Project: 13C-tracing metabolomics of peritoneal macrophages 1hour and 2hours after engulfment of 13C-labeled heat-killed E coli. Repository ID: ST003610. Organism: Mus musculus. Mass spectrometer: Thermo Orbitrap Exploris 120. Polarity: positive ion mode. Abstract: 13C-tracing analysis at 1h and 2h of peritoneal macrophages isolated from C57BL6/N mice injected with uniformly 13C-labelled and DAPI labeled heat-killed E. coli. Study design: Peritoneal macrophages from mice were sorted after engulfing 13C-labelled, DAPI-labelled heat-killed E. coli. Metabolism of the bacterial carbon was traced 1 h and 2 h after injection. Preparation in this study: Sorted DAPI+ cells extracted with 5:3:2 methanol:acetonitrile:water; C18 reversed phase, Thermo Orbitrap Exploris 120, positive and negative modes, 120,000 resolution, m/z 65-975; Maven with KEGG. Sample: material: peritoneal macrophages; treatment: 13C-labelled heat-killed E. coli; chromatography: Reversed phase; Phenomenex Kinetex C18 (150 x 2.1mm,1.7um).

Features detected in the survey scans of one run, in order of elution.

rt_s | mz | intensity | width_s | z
153 | 294.939 | 1.5e5 | 20 | -
153 | 514.377 | 1.5e5 | 3 | 2
153 | 536.390 | 1.3e5 | 4 | 2
153 | 100.063 | 4.9e4 | 3 | -
153 | 765.054 | 4.2e4 | 3 | -
153 | 128.118 | 9.5e5 | 2 | -
153 | 87.092 | 9.3e5 | 3 | -
153 | 126.103 | 9.3e5 | 3 | -
153 | 97.076 | 7.6e5 | 2 | -
153 | 101.071 | 7.0e5 | 3 | -
153 | 140.082 | 4.1e5 | 2 | -
153 | 122.071 | 3.6e5 | 2 | -
153 | 123.079 | 3.4e5 | 2 | -
153 | 169.145 | 2.4e5 | 3 | -
153 | 113.107 | 2.4e5 | 2 | -
153 | 125.107 | 1.5e5 | 3 | -
153 | 115.050 | 1.5e5 | 2 | -
153 | 107.061 | 1.3e5 | 2 | -
153 | 72.081 | 1.2e5 | 1 | -
153 | 125.071 | 1.1e5 | 2 | -
153 | 101.108 | 1.1e5 | 2 | -
153 | 96.068 | 8.9e4 | 5 | -
153 | 121.064 | 6.0e4 | 5 | -
153 | 119.082 | 5.2e4 | 3 | -
153 | 127.123 | 4.8e4 | 4 | -
153 | 123.092 | 4.6e4 | 2 | -
153 | 191.129 | 8.0e4 | 8 | -
153 | 235.166 | 6.5e4 | 13 | -
153 | 233.151 | 6.2e4 | 8 | -
153 | 135.079 | 5.7e4 | 9 | -
153 | 139.123 | 5.3e4 | 2 | -
153 | 115.123 | 5.1e4 | 2 | -
153 | 108.056 | 4.7e4 | 2 | -
153 | 153.102 | 4.6e4 | 22 | -
153 | 558.494 | 4.5e4 | 8 | -
153 | 522.356 | 4.4e4 | 4 | -
153 | 171.160 | 4.3e4 | 4 | -
153 | 156.113 | 4.2e4 | 2 | -
153 | 247.167 | 4.2e4 | 1 | -
154 | 80.948 | 5.8e4 | 22 | -
154 | 70.048 | 4.0e4 | 4 | -
154 | 492.364 | 1.3e5 | 6 | 2
154 | 494.841 | 8.0e4 | 5 | 2
154 | 176.106 | 7.3e4 | 5 | -
154 | 182.140 | 5.3e4 | 3 | -
154 | 219.135 | 5.2e4 | 7 | -
154 | 217.120 | 4.7e4 | 5 | -
154 | 553.390 | 8.6e5 | 5 | 1
154 | 531.408 | 5.0e5 | 5 | 1
154 | 576.466 | 1.5e5 | 4 | 1
154 | 470.351 | 1.2e5 | 3 | 2
154 | 688.521 | 1.2e5 | 2 | -
154 | 772.586 | 1.1e5 | 22 | -
154 | 772.614 | 1.1e5 | 4 | 1
154 | 793.594 | 6.8e4 | 20 | -
154 | 584.489 | 6.2e4 | 2 | -
154 | 450.815 | 6.0e4 | 7 | -
154 | 129.102 | 5.7e4 | 4 | -
154 | 844.619 | 4.2e4 | 14 | -
154 | 219.174 | 4.2e4 | 2 | -
154 | 801.553 | 1.9e5 | 2 | 1
154 | 644.495 | 1.8e5 | 2 | 1
154 | 872.539 | 7.6e4 | 15 | 1
154 | 472.828 | 6.9e4 | 4 | 2
154 | 430.914 | 4.4e4 | 13 | -
155 | 429.261 | 1.2e5 | 2 | -
155 | 409.293 | 5.5e4 | 1 | -
155 | 765.557 | 4.8e4 | 11 | -
155 | 740.556 | 4.2e4 | 5 | -
155 | 147.984 | 4.2e4 | 1 | -
155 | 202.135 | 2.3e5 | 2 | -
155 | 605.424 | 6.0e4 | 1 | -
155 | 600.468 | 2.9e5 | 2 | 1
155 | 123.092 | 5.0e4 | 3 | -
155 | 144.113 | 4.0e4 | 4 | -
156 | 353.121 | 1.2e5 | 2 | -
156 | 172.115 | 7.6e4 | 3 | -
156 | 326.877 | 5.0e4 | 17 | -
156 | 238.907 | 4.0e4 | 2 | -
156 | 556.442 | 3.6e5 | 2 | 1
156 | 561.397 | 9.7e4 | 1 | -
156 | 415.043 | 6.2e4 | 2 | -
156 | 252.876 | 4.4e4 | 6 | -
156 | 407.277 | 9.2e4 | 2 | -
156 | 218.920 | 6.4e4 | 16 | -
156 | 376.319 | 6.1e4 | 2 | -
156 | 402.321 | 5.2e4 | 2 | -
156 | 512.416 | 4.1e5 | 2 | 1
156 | 553.256 | 2.3e5 | 2 | 1
156 | 517.371 | 1.1e5 | 2 | -
156 | 336.326 | 9.1e4 | 2 | -
156 | 599.312 | 7.9e4 | 2 | -
156 | 728.589 | 7.2e4 | 2 | -
156 | 801.634 | 5.1e4 | 21 | -
156 | 89.116 | 4.5e4 | 7 | -
157 | 548.301 | 3.8e5 | 2 | 1
157 | 576.332 | 2.4e5 | 2 | 1
157 | 531.274 | 2.3e5 | 2 | 1
157 | 216.124 | 5.1e4 | 2 | -
157 | 427.245 | 4.8e4 | 2 | -
157 | 468.390 | 4.1e5 | 2 | 1
157 | 473.345 | 1.5e5 | 2 | 1
157 | 126.066 | 4.0e4 | 9 | -
157 | 100.063 | 4.4e4 | 3 | -
157 | 424.363 | 3.0e5 | 2 | 1
157 | 429.319 | 2.1e5 | 2 | 1
157 | 183.124 | 4.8e4 | 6 | -
157 | 164.043 | 4.7e4 | 10 | -
158 | 380.337 | 2.0e5 | 1 | -
158 | 385.293 | 1.7e5 | 2 | -
158 | 86.953 | 1.5e5 | 24 | -
158 | 822.638 | 9.3e4 | 44 | -
158 | 87.064 | 6.2e4 | 21 | -
158 | 658.511 | 5.7e4 | 6 | -
158 | 819.604 | 5.4e4 | 19 | -
158 | 781.594 | 5.4e4 | 12 | -
158 | 805.053 | 6.3e4 | 4 | -
158 | 409.183 | 4.9e4 | 9 | -
158 | 89.395 | 4.6e4 | 15 | -
158 | 427.267 | 4.3e4 | 3 | -
158 | 341.266 | 1.6e5 | 2 | -
158 | 794.062 | 6.1e4 | 14 | -
158 | 792.552 | 5.0e4 | 10 | -
158 | 429.261 | 4.0e4 | 1 | -
158 | 496.340 | 6.2e5 | 6 | 1
158 | 110.522 | 1.3e5 | 3 | -
158 | 336.311 | 1.1e5 | 2 | -
158 | 319.284 | 7.2e4 | 2 | -
158 | 121.064 | 5.0e4 | 3 | -
158 | 108.056 | 4.5e4 | 6 | -
159 | 374.303 | 1.7e5 | 2 | 1
159 | 352.321 | 1.1e5 | 2 | -
159 | 311.164 | 8.8e4 | 3 | -
159 | 684.563 | 6.0e4 | 4 | -
159 | 807.069 | 5.5e4 | 12 | -
159 | 75.100 | 4.9e4 | 5 | -
159 | 798.623 | 1.2e5 | 22 | -
159 | 247.167 | 4.8e4 | 11 | -
159 | 518.322 | 2.6e5 | 6 | 1
159 | 161.082 | 1.8e5 | 9 | -
159 | 176.106 | 6.0e4 | 5 | -
159 | 216.124 | 4.1e4 | 2 | -
160 | 221.151 | 6.5e4 | 5 | -
160 | 70.048 | 5.1e4 | 19 | -
160 | 144.113 | 4.9e4 | 10 | -
160 | 229.120 | 4.7e4 | 3 | -
160 | 168.113 | 4.7e4 | 2 | -
160 | 177.077 | 4.7e4 | 7 | -
160 | 234.171 | 4.6e4 | 2 | -
160 | 297.240 | 2.1e5 | 2 | 1
160 | 190.109 | 1.4e5 | 4 | -
160 | 183.160 | 6.4e4 | 26 | -
160 | 182.140 | 4.7e4 | 3 | -
160 | 188.093 | 7.2e4 | 5 | -
160 | 129.122 | 6.9e4 | 6 | -
160 | 156.150 | 6.3e4 | 6 | -
160 | 169.108 | 6.1e4 | 19 | -
160 | 100.059 | 4.4e4 | 6 | -
160 | 300.290 | 4.0e4 | 1 | -
160 | 740.523 | 7.5e5 | 12 | 1
160 | 797.620 | 1.1e5 | 49 | -
160 | 758.587 | 6.1e4 | 3 | -
160 | 407.277 | 5.9e4 | 4 | -
160 | 873.543 | 4.6e4 | 2 | -
161 | 762.505 | 1.8e5 | 11 | 1
161 | 98.072 | 1.5e5 | 6 | -
161 | 125.090 | 1.4e5 | 5 | -
161 | 773.589 | 6.6e4 | 18 | -
161 | 756.577 | 6.6e4 | 12 | -
161 | 171.160 | 4.9e4 | 6 | -
161 | 719.543 | 4.5e4 | 5 | -
161 | 156.113 | 4.3e4 | 3 | -
161 | 154.117 | 4.2e4 | 6 | -
161 | 209.103 | 4.0e4 | 4 | -
161 | 136.087 | 2.7e5 | 8 | -
161 | 156.077 | 6.4e4 | 11 | -
161 | 127.123 | 5.6e4 | 11 | -
161 | 87.055 | 5.5e4 | 4 | -
161 | 217.120 | 5.3e4 | 9 | -
161 | 823.641 | 5.3e4 | 50 | -
161 | 558.494 | 4.4e4 | 18 | -
161 | 784.487 | 4.4e4 | 5 | -
161 | 129.102 | 4.2e4 | 7 | -
161 | 133.530 | 6.9e4 | 24 | -
161 | 418.748 | 3.9e4 | 4 | -
162 | 111.522 | 4.3e5 | 53 | -
162 | 479.482 | 3.7e5 | 8 | 1
162 | 570.458 | 1.1e5 | 6 | -
162 | 759.589 | 1.0e5 | 8 | -
162 | 614.484 | 7.0e4 | 8 | -
162 | 824.653 | 4.8e4 | 7 | -
162 | 808.585 | 9.9e5 | 35 | 1
162 | 501.464 | 5.7e5 | 7 | 1
162 | 112.520 | 1.6e5 | 3 | -
162 | 557.491 | 1.2e5 | 13 | -
162 | 742.530 | 9.6e4 | 13 | -
162 | 757.580 | 7.6e4 | 14 | -
162 | 216.151 | 7.4e4 | 1 | -
162 | 640.536 | 6.3e4 | 3 | -
162 | 458.421 | 6.0e4 | 5 | -
162 | 397.325 | 5.7e4 | 40 | -
162 | 429.261 | 4.0e4 | 2 | -
162 | 496.509 | 3.0e5 | 9 | 1
162 | 110.522 | 1.3e5 | 4 | -
162 | 526.432 | 1.2e5 | 6 | 1
162 | 552.535 | 8.3e4 | 19 | -
162 | 837.548 | 5.5e4 | 25 | -
162 | 100.063 | 5.0e4 | 3 | -
162 | 535.509 | 4.0e4 | 6 | -
163 | 789.643 | 6.1e4 | 8 | -
163 | 799.627 | 5.3e4 | 19 | -
163 | 134.071 | 4.9e4 | 14 | -
163 | 100.059 | 4.6e4 | 4 | -
163 | 124.051 | 4.1e4 | 1 | -
163 | 482.405 | 1.0e5 | 8 | -
163 | 443.334 | 9.6e4 | 8 | -
163 | 179.093 | 2.0e5 | 3 | -
163 | 544.338 | 6.9e4 | 5 | -
163 | 755.575 | 6.4e4 | 16 | -
163 | 834.527 | 5.1e4 | 36 | -
163 | 813.522 | 4.8e4 | 21 | -
163 | 176.106 | 4.7e4 | 2 | -
163 | 819.607 | 4.4e4 | 2 | -
163 | 406.338 | 4.0e4 | 5 | -
164 | 522.356 | 2.0e5 | 6 | 1
164 | 438.379 | 1.1e5 | 7 | -
164 | 487.361 | 5.9e4 | 12 | -
164 | 399.308 | 8.5e4 | 6 | -
164 | 596.510 | 6.8e4 | 4 | -
164 | 115.964 | 5.5e4 | 24 | -
164 | 203.086 | 4.0e4 | 5 | -
164 | 482.324 | 1.7e5 | 5 | -
164 | 110.522 | 1.2e5 | 1 | -
164 | 394.353 | 1.0e5 | 7 | -
164 | 388.394 | 4.9e4 | 6 | -
164 | 537.374 | 8.0e4 | 10 | -
165 | 763.627 | 8.3e4 | 28 | -
165 | 192.138 | 4.2e4 | 9 | -
165 | 504.306 | 4.2e4 | 3 | -
165 | 748.528 | 5.1e5 | 15 | 1
165 | 114.103 | 1.7e5 | 1 | -
165 | 112.520 | 1.6e5 | 3 | -
165 | 125.107 | 1.3e5 | 3 | -
165 | 209.013 | 1.2e5 | 31 | -
165 | 139.098 | 7.6e4 | 9 | -
165 | 726.543 | 6.9e4 | 20 | -
165 | 483.328 | 5.4e4 | 5 | -
165 | 305.683 | 4.8e4 | 7 | -
165 | 123.092 | 4.6e4 | 11 | -
165 | 99.014 | 4.2e4 | 4 | -
165 | 791.540 | 1.6e5 | 22 | -
165 | 91.505 | 1.6e5 | 8 | -
165 | 132.035 | 1.1e5 | 16 | -
165 | 534.435 | 9.4e4 | 9 | -
165 | 771.566 | 5.6e4 | 12 | -
165 | 354.932 | 4.2e4 | 17 | -
166 | 110.522 | 1.7e5 | 4 | -
166 | 80.037 | 1.5e5 | 35 | -
166 | 350.327 | 9.3e4 | 4 | -
166 | 155.129 | 3.2e5 | 12 | -
166 | 179.129 | 2.3e5 | 3 | -
166 | 181.145 | 1.8e5 | 5 | -
166 | 206.140 | 1.7e5 | 5 | -
166 | 204.124 | 1.4e5 | 4 | -
166 | 166.134 | 1.2e5 | 3 | -
166 | 222.171 | 8.9e4 | 9 | -
166 | 235.167 | 8.2e4 | 4 | -
166 | 220.156 | 7.9e4 | 9 | -
166 | 218.140 | 6.5e4 | 9 | -
166 | 231.135 | 4.7e4 | 7 | -
166 | 807.069 | 4.4e4 | 2 | -
166 | 552.484 | 4.3e4 | 2 | -
166 | 554.176 | 3.3e5 | 2 | 1
166 | 703.476 | 1.3e5 | 3 | 1
166 | 559.132 | 1.1e5 | 2 | 1
166 | 371.101 | 1.0e5 | 1 | -
166 | 698.521 | 6.5e4 | 3 | -
166 | 535.439 | 4.0e4 | 9 | -
167 | 112.520 | 1.7e5 | 1 | -
167 | 383.216 | 7.1e4 | 2 | -
167 | 361.234 | 9.5e4 | 2 | -
167 | 188.979 | 9.0e4 | 62 | -
167 | 172.115 | 5.1e4 | 4 | -
167 | 327.698 | 4.4e4 | 2 | -
167 | 605.383 | 4.0e4 | 9 | -
167 | 560.471 | 4.1e5 | 13 | 1
167 | 553.369 | 4.0e5 | 13 | 1
167 | 90.507 | 3.8e5 | 41 | -
167 | 132.531 | 3.4e5 | 46 | -
167 | 100.510 | 2.1e5 | 45 | -
167 | 199.180 | 5.5e4 | 12 | -
167 | 134.350 | 4.1e4 | 13 | -
167 | 165.991 | 9.8e4 | 26 | -
167 | 565.411 | 6.6e4 | 1 | -
167 | 411.740 | 4.7e4 | 2 | -
168 | 101.071 | 9.6e5 | 1 | -
168 | 101.035 | 7.0e5 | 1 | -
168 | 115.050 | 2.5e5 | 1 | -
168 | 74.060 | 2.4e5 | 4 | -
168 | 95.061 | 2.1e5 | 3 | -
168 | 129.066 | 1.8e5 | 1 | -
168 | 86.080 | 1.8e5 | 1 | -
168 | 76.039 | 1.8e5 | 1 | -
168 | 131.082 | 1.7e5 | 1 | -
168 | 142.098 | 1.4e5 | 1 | -
168 | 103.087 | 1.4e5 | 2 | -
168 | 115.087 | 1.2e5 | 1 | -
168 | 770.511 | 1.1e5 | 15 | -
168 | 327.196 | 1.0e5 | 9 | -
168 | 224.992 | 4.3e4 | 18 | -
168 | 112.520 | 1.8e5 | 2 | -
168 | 143.959 | 1.1e5 | 71 | -
168 | 543.398 | 6.9e4 | 2 | -
168 | 100.063 | 6.7e4 | 2 | -
168 | 117.066 | 5.9e4 | 16 | -
168 | 143.981 | 4.3e4 | 9 | -
168 | 207.018 | 2.9e5 | 59 | 1
168 | 181.014 | 4.8e4 | 24 | -
168 | 256.264 | 9.3e5 | 2 | 1
168 | 139.988 | 4.8e5 | 74 | -
168 | 517.420 | 8.7e4 | 10 | -
168 | 142.991 | 6.2e4 | 57 | -
168 | 404.236 | 5.6e4 | 47 | -
168 | 204.175 | 4.0e4 | 30 | -
169 | 169.145 | 2.5e5 | 2 | -
169 | 70.065 | 1.6e5 | 1 | -
169 | 119.082 | 8.0e4 | 6 | -
169 | 771.514 | 7.0e4 | 11 | -
169 | 183.124 | 6.9e4 | 19 | -
169 | 171.160 | 6.4e4 | 14 | -
169 | 108.056 | 5.5e4 | 3 | -
169 | 792.546 | 4.6e4 | 8 | -
169 | 523.863 | 4.5e4 | 1 | -
169 | 297.290 | 4.3e4 | 1 | -
169 | 284.331 | 4.1e4 | 3 | -
169 | 97.076 | 8.8e5 | 1 | -
169 | 112.087 | 7.9e5 | 1 | -
169 | 111.092 | 7.8e5 | 1 | -
169 | 140.082 | 5.2e5 | 3 | -
169 | 123.079 | 4.9e5 | 2 | -
169 | 99.092 | 3.5e5 | 1 | -
169 | 138.103 | 3.3e5 | 1 | -
169 | 140.118 | 2.6e5 | 1 | -
169 | 101.108 | 1.6e5 | 1 | -
169 | 96.068 | 1.1e5 | 6 | -
169 | 129.102 | 5.4e4 | 3 | -
169 | 86.097 | 5.1e4 | 14 | -
169 | 156.113 | 4.8e4 | 15 | -
169 | 754.628 | 4.7e4 | 21 | -
169 | 508.458 | 3.9e4 | 2 | -
169 | 769.558 | 7.5e5 | 21 | 1
169 | 355.282 | 1.1e5 | 2 | -
169 | 280.097 | 7.0e4 | 9 | -
169 | 333.300 | 6.6e4 | 2 | -
169 | 178.991 | 6.2e4 | 14 | -
169 | 521.385 | 4.9e4 | 2 | -
169 | 326.196 | 4.5e4 | 9 | -
169 | 221.994 | 4.0e4 | 5 | -
170 | 790.537 | 3.2e5 | 26 | -
170 | 766.539 | 3.0e5 | 18 | -
170 | 113.017 | 2.9e5 | 36 | -
170 | 112.520 | 1.7e5 | 5 | -
170 | 110.522 | 1.6e5 | 1 | -
170 | 537.422 | 9.9e4 | 10 | -
170 | 812.518 | 7.6e4 | 21 | -
170 | 499.372 | 7.3e4 | 2 | 2
170 | 537.418 | 7.2e4 | 11 | -
170 | 85.395 | 7.1e4 | 20 | -
170 | 788.522 | 6.9e4 | 14 | -
170 | 133.033 | 5.3e4 | 6 | -
170 | 794.061 | 4.7e4 | 9 | -
170 | 755.576 | 4.5e4 | 4 | -
170 | 99.512 | 6.1e5 | 49 | -
170 | 181.145 | 1.8e5 | 6 | -
170 | 220.156 | 8.7e4 | 3 | -
170 | 79.029 | 7.2e4 | 26 | -
170 | 114.017 | 7.0e4 | 23 | -
170 | 802.536 | 5.9e4 | 12 | -
170 | 780.590 | 4.5e4 | 12 | -
170 | 194.140 | 2.2e5 | 3 | -
170 | 180.124 | 1.5e5 | 5 | -
170 | 208.156 | 1.3e5 | 4 | -
170 | 207.160 | 4.7e4 | 5 | -
170 | 174.077 | 4.7e4 | 8 | -
170 | 168.113 | 4.6e4 | 6 | -
170 | 383.367 | 1.1e5 | 8 | -
170 | 477.359 | 5.3e4 | 2 | -
170 | 182.962 | 5.2e4 | 26 | -
171 | 282.279 | 1.8e5 | 2 | 1
171 | 158.986 | 4.6e4 | 8 | -
171 | 178.134 | 4.0e4 | 2 | -
171 | 141.983 | 1.9e5 | 71 | -
171 | 226.012 | 1.3e5 | 71 | -
171 | 139.123 | 4.6e4 | 4 | -
171 | 110.522 | 1.1e5 | 4 | -
171 | 400.764 | 4.4e4 | 3 | -
172 | 125.090 | 1.9e5 | 3 | -
172 | 98.072 | 1.7e5 | 3 | -
172 | 125.071 | 1.3e5 | 3 | -
172 | 84.064 | 9.6e4 | 3 | -
